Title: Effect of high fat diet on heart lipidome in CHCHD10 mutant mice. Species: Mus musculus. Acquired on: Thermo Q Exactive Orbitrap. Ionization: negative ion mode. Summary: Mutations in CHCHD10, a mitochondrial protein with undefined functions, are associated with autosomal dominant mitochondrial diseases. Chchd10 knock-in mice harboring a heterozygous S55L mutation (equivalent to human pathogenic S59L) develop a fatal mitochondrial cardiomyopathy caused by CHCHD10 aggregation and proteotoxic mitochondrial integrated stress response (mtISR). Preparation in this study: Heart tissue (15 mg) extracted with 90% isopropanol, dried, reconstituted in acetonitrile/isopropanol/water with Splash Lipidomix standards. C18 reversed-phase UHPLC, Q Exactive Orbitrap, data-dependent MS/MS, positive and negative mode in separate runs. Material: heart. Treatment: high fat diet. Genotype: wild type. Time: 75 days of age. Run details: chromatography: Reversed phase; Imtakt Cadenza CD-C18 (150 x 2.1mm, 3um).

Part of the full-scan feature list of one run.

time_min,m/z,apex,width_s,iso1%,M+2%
5.71,617.3043,1.2e5,8,29,-
5.71,801.9860,1.2e5,6,17,-
5.71,663.3463,6.0e4,8,42,-
5.71,784.9948,5.4e4,7,-,-
5.71,475.1755,4.3e4,19,-,-
5.73,614.3476,4.2e5,7,31,8
5.73,407.2209,6.9e4,12,19,-
5.73,682.3353,4.6e4,7,47,-
5.75,417.2477,4.1e4,28,-,-
5.75,522.2844,3.5e4,7,-,-
5.77,643.3201,4.8e5,8,35,7
5.77,554.2894,1.1e5,7,38,-
5.77,504.2742,7.9e4,6,25,-
5.77,337.2062,6.3e4,7,-,-
5.77,577.2768,4.3e4,10,-,-
5.77,711.3078,3.6e4,8,42,-
5.79,250.1453,8.1e4,11,19,-
5.79,307.1955,4.7e4,8,-,-
5.81,483.2737,3.7e5,8,26,5
5.81,279.2333,1.2e5,8,16,-
5.81,559.3756,4.4e4,6,-,-
5.81,661.2921,4.4e4,10,37,-
5.81,536.3216,3.8e4,7,-,-
5.81,551.2616,3.5e4,7,-,-
5.83,950.3893,5.9e4,12,64,-
5.83,468.3337,5.7e4,8,26,-
5.83,417.2112,4.6e4,28,26,-
5.85,388.2534,2.1e5,8,28,-
5.87,444.3338,6.9e4,7,26,-
5.89,243.1969,2.0e5,7,17,-
5.89,255.2334,1.3e5,7,17,-
5.89,594.2829,6.2e4,6,31,-
5.89,512.3213,3.5e4,8,35,-
5.89,311.1845,3.4e4,7,-,-
5.95,608.3197,1.7e5,8,31,-
5.95,557.3216,9.0e4,8,32,-
5.95,480.3104,6.6e4,7,-,-
5.95,676.3071,4.7e4,8,-,-
5.95,530.3028,4.2e4,8,24,23
5.95,381.2322,4.1e4,7,-,-
